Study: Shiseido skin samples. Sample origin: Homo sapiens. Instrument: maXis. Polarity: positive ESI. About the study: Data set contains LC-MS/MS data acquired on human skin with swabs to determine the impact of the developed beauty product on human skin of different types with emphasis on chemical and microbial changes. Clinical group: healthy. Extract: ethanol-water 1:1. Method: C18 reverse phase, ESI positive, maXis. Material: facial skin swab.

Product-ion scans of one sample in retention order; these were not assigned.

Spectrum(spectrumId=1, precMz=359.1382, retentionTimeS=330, peakList=[
    (181.035,26),
    (190.167,32),
    (190.953,51),
    (233.895,28),
    (245.896,26),
    (295.896,24),
    (329.880,28),
    (338.882,34),
    (341.131,81),
    (359.142,100)
])

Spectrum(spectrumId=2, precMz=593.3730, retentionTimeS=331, peakList=[
    (89.059,6),
    (103.077,10),
    (117.091,9),
    (147.101,5),
    (161.120,5),
    (175.133,5),
    (590.360,9),
    (590.889,20),
    (591.367,7),
    (593.369,100)
])

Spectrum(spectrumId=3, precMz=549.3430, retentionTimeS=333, peakList=[
    (89.058,12),
    (103.074,12),
    (161.117,15),
    (191.128,6),
    (205.147,6),
    (291.168,5),
    (546.334,12),
    (546.844,9),
    (547.361,15),
    (549.339,100)
])

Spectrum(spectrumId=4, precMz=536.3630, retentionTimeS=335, peakList=[
    (89.060,48),
    (117.094,41),
    (131.105,100),
    (147.103,77),
    (177.109,74),
    (194.122,32),
    (224.131,34),
    (330.894,38),
    (446.331,41),
    (526.989,34)
])

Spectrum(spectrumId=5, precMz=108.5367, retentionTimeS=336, peakList=[
    (87.002,29),
    (88.525,34),
    (97.029,37),
    (99.531,100)
])

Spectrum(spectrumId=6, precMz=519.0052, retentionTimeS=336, peakList=[
    (89.058,86),
    (103.075,100),
    (131.104,57),
    (147.101,57),
    (173.115,47),
    (177.113,44),
    (184.073,56),
    (235.155,65),
    (498.489,67),
    (507.503,93)
])

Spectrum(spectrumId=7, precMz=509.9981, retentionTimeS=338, peakList=[
    (103.075,30),
    (177.108,22),
    (229.938,27),
    (253.166,24),
    (291.122,22),
    (366.290,22),
    (434.791,24),
    (440.161,22),
    (498.491,32),
    (507.492,100)
])

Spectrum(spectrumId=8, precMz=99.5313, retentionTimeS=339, peakList=[
    (79.017,94),
    (80.994,77),
    (88.021,100),
    (91.025,43)
])

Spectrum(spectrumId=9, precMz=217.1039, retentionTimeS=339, peakList=[
    (115.078,11),
    (183.935,9),
    (200.960,5),
    (203.949,12),
    (214.972,7),
    (217.105,100)
])

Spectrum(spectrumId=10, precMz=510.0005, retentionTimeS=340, peakList=[
    (117.093,100),
    (269.925,40),
    (317.119,36),
    (320.919,75),
    (395.482,37),
    (442.480,55),
    (483.004,45),
    (483.835,46),
    (507.504,81),
    (508.000,94)
])

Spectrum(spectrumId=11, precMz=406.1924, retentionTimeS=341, peakList=[
    (177.112,24),
    (264.856,21),
    (324.150,19),
    (346.888,30),
    (364.191,20),
    (387.392,24),
    (388.185,23),
    (388.884,27),
    (396.171,20),
    (406.195,100)
])

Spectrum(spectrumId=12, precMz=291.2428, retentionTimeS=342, peakList=[
    (87.060,100),
    (93.069,68),
    (123.117,51),
    (231.207,49),
    (233.031,43),
    (236.868,47),
    (248.236,55),
    (274.227,48),
    (281.931,43),
    (289.125,46)
])

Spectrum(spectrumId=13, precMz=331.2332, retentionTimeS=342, peakList=[
    (119.084,13),
    (185.155,17),
    (271.205,100),
    (271.246,17),
    (271.929,16),
    (272.205,40),
    (286.899,17),
    (312.178,11),
    (322.947,13),
    (329.199,8)
])

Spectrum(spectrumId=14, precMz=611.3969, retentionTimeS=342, peakList=[
    (103.077,98),
    (117.090,100),
    (118.094,23),
    (131.104,51),
    (133.083,72),
    (147.102,79),
    (161.119,60),
    (307.210,29),
    (427.855,26),
    (609.880,24)
])

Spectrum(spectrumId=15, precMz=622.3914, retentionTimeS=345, peakList=[
    (172.110,8),
    (175.135,7),
    (187.131,6),
    (358.869,6),
    (366.847,7),
    (459.322,7),
    (509.338,7),
    (566.771,8),
    (619.912,11),
    (622.390,100)
])

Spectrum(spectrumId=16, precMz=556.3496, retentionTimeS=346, peakList=[
    (103.074,22),
    (131.107,12),
    (161.118,8),
    (238.149,8),
    (261.822,9),
    (298.186,8),
    (465.255,8),
    (553.858,11),
    (554.331,9),
    (556.349,100)
])

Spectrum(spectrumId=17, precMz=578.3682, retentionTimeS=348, peakList=[
    (103.073,28),
    (205.142,45),
    (246.133,22),
    (296.161,19),
    (391.356,21),
    (397.993,19),
    (430.756,21),
    (540.325,23),
    (575.862,24),
    (578.362,100)
])

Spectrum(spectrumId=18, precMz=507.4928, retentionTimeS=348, peakList=[
    (89.060,100),
    (103.075,87),
    (117.088,78),
    (177.115,72),
    (191.126,75),
    (209.117,52),
    (313.972,49),
    (436.747,43),
    (484.141,54),
    (507.490,80)
])

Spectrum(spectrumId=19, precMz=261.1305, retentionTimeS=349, peakList=[
    (147.002,7),
    (153.124,11),
    (206.927,4),
    (220.199,4),
    (230.159,6),
    (230.943,7),
    (235.059,5),
    (237.166,5),
    (246.170,11),
    (261.131,100)
])

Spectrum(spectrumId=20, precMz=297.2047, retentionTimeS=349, peakList=[
    (111.119,80),
    (149.137,100),
    (210.882,57),
    (223.058,46),
    (239.236,46),
    (272.931,69),
    (279.991,32),
    (293.150,25),
    (295.206,56)
])

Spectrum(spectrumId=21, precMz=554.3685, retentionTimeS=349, peakList=[
    (103.074,64),
    (133.088,100),
    (177.110,63),
    (221.141,64),
    (237.225,75),
    (266.198,82),
    (273.899,83),
    (277.095,62),
    (397.474,71),
    (521.335,61)
])

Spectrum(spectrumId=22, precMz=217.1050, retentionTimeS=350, peakList=[
    (174.962,8),
    (182.009,11),
    (209.973,9),
    (217.104,100)
])

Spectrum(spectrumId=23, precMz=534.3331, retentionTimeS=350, peakList=[
    (109.105,24),
    (117.092,30),
    (177.113,20),
    (193.153,20),
    (272.919,29),
    (303.863,22),
    (429.841,19),
    (463.452,20),
    (531.838,43),
    (534.337,100)
])

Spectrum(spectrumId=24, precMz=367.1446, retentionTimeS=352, peakList=[
    (175.078,20),
    (241.142,27),
    (243.164,42),
    (269.173,30),
    (279.186,37),
    (283.872,21),
    (287.190,59),
    (329.892,25),
    (365.180,31),
    (367.145,100)
])

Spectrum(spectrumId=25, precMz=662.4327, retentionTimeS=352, peakList=[
    (101.060,66),
    (103.079,100),
    (117.093,92),
    (147.101,66),
    (177.109,63),
    (353.847,65),
    (360.873,65),
    (396.815,74),
    (465.286,61),
    (573.512,71)
])

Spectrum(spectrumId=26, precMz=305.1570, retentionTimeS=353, peakList=[
    (185.130,87),
    (246.910,62),
    (254.865,39),
    (263.093,44),
    (285.895,77),
    (286.914,100),
    (289.200,48),
    (301.923,24),
    (303.142,31)
])

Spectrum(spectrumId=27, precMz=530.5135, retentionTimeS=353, peakList=[
    (104.079,59),
    (189.149,59),
    (263.909,62),
    (320.936,62),
    (474.809,52),
    (497.815,53),
    (507.502,100),
    (509.999,53),
    (513.295,54),
    (516.497,92)
])

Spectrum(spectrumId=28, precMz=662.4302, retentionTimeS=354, peakList=[
    (89.059,28),
    (117.091,100),
    (131.106,30),
    (133.089,43),
    (191.129,35),
    (200.976,34),
    (368.904,28),
    (413.328,28),
    (433.928,32),
    (534.435,30)
])

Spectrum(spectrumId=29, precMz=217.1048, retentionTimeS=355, peakList=[
    (175.026,8),
    (206.617,11),
    (210.459,14),
    (217.106,100)
])

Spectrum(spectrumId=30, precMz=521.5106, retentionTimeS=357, peakList=[
    (184.073,100),
    (248.913,36),
    (306.148,36),
    (433.985,36),
    (498.502,49),
    (507.498,86),
    (508.003,38),
    (518.328,59),
    (519.340,43),
    (519.983,42)
])

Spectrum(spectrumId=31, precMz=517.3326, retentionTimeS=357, peakList=[
    (103.077,15),
    (133.086,12),
    (161.120,14),
    (224.115,11),
    (365.189,11),
    (395.484,11),
    (397.898,10),
    (498.493,15),
    (507.496,23),
    (517.337,100)
])

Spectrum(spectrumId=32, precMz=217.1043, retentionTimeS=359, peakList=[
    (85.103,11),
    (182.934,5),
    (200.962,9),
    (217.104,100)
])

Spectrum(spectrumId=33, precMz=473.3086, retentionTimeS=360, peakList=[
    (191.130,54),
    (274.177,75),
    (317.886,53),
    (368.864,53),
    (380.745,89),
    (387.963,100),
    (408.781,54),
    (428.892,51),
    (449.979,96),
    (469.478,89)
])

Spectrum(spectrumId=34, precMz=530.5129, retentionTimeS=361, peakList=[
    (105.072,43),
    (177.111,60),
    (283.177,46),
    (359.867,49),
    (365.184,40),
    (387.152,54),
    (507.501,100),
    (508.006,63),
    (511.515,44),
    (521.478,46)
])

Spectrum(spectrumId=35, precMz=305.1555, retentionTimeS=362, peakList=[
    (210.046,9),
    (211.210,8),
    (248.126,16),
    (257.031,12),
    (262.929,14),
    (273.948,15),
    (276.917,12),
    (303.312,14),
    (305.154,100)
])

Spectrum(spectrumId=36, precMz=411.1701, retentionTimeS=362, peakList=[
    (223.139,19),
    (243.167,15),
    (244.176,11),
    (261.167,17),
    (287.186,20),
    (316.854,10),
    (331.215,48),
    (349.246,9),
    (364.869,12),
    (411.171,100)
])

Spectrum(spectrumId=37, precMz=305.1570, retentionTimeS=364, peakList=[
    (91.052,7),
    (122.101,14),
    (133.060,7),
    (229.934,14),
    (258.880,20),
    (258.912,21),
    (273.014,16),
    (286.175,11),
    (303.140,14),
    (305.155,100)
])

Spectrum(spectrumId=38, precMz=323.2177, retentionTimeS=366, peakList=[
    (151.109,20),
    (223.937,31),
    (267.945,23),
    (277.074,30),
    (291.920,30),
    (293.207,29),
    (295.112,36),
    (313.098,36),
    (321.238,91),
    (323.215,100)
])

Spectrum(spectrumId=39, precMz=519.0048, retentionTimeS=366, peakList=[
    (302.919,24),
    (306.840,25),
    (452.945,21),
    (456.377,22),
    (507.495,100),
    (507.999,22),
    (509.993,22),
    (516.396,42),
    (517.036,24),
    (517.402,30)
])

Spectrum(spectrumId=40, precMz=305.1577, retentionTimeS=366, peakList=[
    (127.075,10),
    (176.085,10),
    (210.013,8),
    (228.974,6),
    (281.013,7),
    (285.930,6),
    (288.903,9),
    (295.045,10),
    (303.031,8),
    (305.157,100)
])

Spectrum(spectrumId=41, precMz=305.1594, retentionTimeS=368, peakList=[
    (147.117,8),
    (154.154,2),
    (260.909,7),
    (297.203,5),
    (303.140,6),
    (305.158,100)
])

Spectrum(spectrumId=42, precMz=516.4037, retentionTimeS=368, peakList=[
    (95.083,9),
    (117.091,16),
    (161.109,9),
    (259.160,11),
    (284.902,9),
    (456.376,17),
    (496.801,11),
    (507.484,10),
    (507.992,10),
    (516.406,100)
])

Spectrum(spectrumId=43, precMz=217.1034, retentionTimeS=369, peakList=[
    (116.000,12),
    (133.928,2),
    (217.105,100)
])

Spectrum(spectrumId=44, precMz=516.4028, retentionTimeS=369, peakList=[
    (222.142,8),
    (373.236,7),
    (416.856,7),
    (456.383,15),
    (478.469,7),
    (498.489,11),
    (499.009,14),
    (507.498,9),
    (514.486,10),
    (516.403,100)
])

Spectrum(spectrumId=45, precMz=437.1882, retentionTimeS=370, peakList=[
    (101.060,18),
    (202.037,21),
    (261.174,41),
    (269.178,18),
    (287.201,29),
    (331.212,52),
    (357.228,20),
    (375.241,30),
    (375.273,19),
    (437.184,100)
])

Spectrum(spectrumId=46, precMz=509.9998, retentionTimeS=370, peakList=[
    (97.065,27),
    (307.163,25),
    (321.165,26),
    (337.984,23),
    (419.890,23),
    (451.488,63),
    (498.488,55),
    (507.501,100),
    (507.598,27),
    (508.011,23)
])

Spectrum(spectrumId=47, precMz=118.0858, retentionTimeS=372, peakList=[
    (101.029,15),
    (116.502,3),
    (118.086,100)
])

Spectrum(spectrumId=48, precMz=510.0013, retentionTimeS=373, peakList=[
    (133.105,40),
    (229.922,43),
    (259.870,41),
    (290.066,36),
    (309.275,37),
    (323.194,36),
    (498.493,54),
    (507.497,100),
    (507.965,38),
    (508.003,92)
])

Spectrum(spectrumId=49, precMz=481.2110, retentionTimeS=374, peakList=[
    (179.181,10),
    (241.150,20),
    (265.163,10),
    (287.198,12),
    (357.224,10),
    (401.258,22),
    (402.256,12),
    (419.267,32),
    (420.272,14),
    (481.213,100)
])

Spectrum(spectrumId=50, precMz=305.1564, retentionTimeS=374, peakList=[
    (95.047,15),
    (147.113,6),
    (191.174,9),
    (211.205,12),
    (235.900,15),
    (247.169,3),
    (248.933,4),
    (261.070,10),
    (276.153,4),
    (305.156,100)
])

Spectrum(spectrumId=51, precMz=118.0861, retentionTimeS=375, peakList=[
    (99.510,18),
    (100.025,12),
    (118.085,100)
])

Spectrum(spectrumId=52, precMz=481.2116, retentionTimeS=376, peakList=[
    (225.154,14),
    (261.179,16),
    (269.178,18),
    (295.357,14),
    (375.239,12),
    (419.269,17),
    (420.268,23),
    (439.314,11),
    (479.290,10),
    (481.214,100)
])

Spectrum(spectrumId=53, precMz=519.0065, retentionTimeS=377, peakList=[
    (152.067,26),
    (218.099,32),
    (336.780,37),
    (340.171,25),
    (459.734,25),
    (498.489,91),
    (499.205,23),
    (507.499,100),
    (508.001,26),
    (516.499,24)
])

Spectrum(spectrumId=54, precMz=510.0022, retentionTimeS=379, peakList=[
    (89.070,13),
    (227.203,40),
    (250.922,15),
    (356.375,15),
    (415.260,13),
    (429.319,100),
    (430.317,33),
    (498.495,40),
    (507.502,62),
    (508.502,15)
])

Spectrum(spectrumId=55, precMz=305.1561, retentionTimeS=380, peakList=[
    (107.068,9),
    (110.069,5),
    (111.059,6),
    (244.118,6),
    (257.001,10),
    (265.104,2),
    (286.240,1),
    (288.196,8),
    (305.156,100)
])

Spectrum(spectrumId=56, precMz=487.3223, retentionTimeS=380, peakList=[
    (95.086,8),
    (133.087,7),
    (154.932,7),
    (240.035,7),
    (285.002,8),
    (392.815,7),
    (407.349,20),
    (427.336,9),
    (450.825,7),
    (487.323,100)
])

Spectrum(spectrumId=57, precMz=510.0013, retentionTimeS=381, peakList=[
    (359.805,39),
    (366.884,54),
    (386.478,34),
    (394.806,32),
    (414.488,34),
    (429.327,57),
    (434.813,36),
    (480.482,41),
    (499.598,45),
    (507.497,100)
])

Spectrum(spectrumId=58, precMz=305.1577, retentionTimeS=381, peakList=[
    (98.104,12),
    (152.038,9),
    (230.909,11),
    (248.085,9),
    (248.817,7),
    (262.115,10),
    (262.912,11),
    (267.168,10),
    (270.924,13),
    (305.157,100)
])

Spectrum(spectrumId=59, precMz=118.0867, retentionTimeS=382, peakList=[
    (118.041,14),
    (118.088,100),
    (118.111,12)
])

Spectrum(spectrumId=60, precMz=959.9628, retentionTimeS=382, peakList=[
    (87.042,9),
    (173.052,8),
    (637.403,10),
    (650.208,9),
    (796.704,9),
    (879.803,9),
    (921.235,9),
    (948.737,12),
    (957.965,12),
    (959.964,100)
])
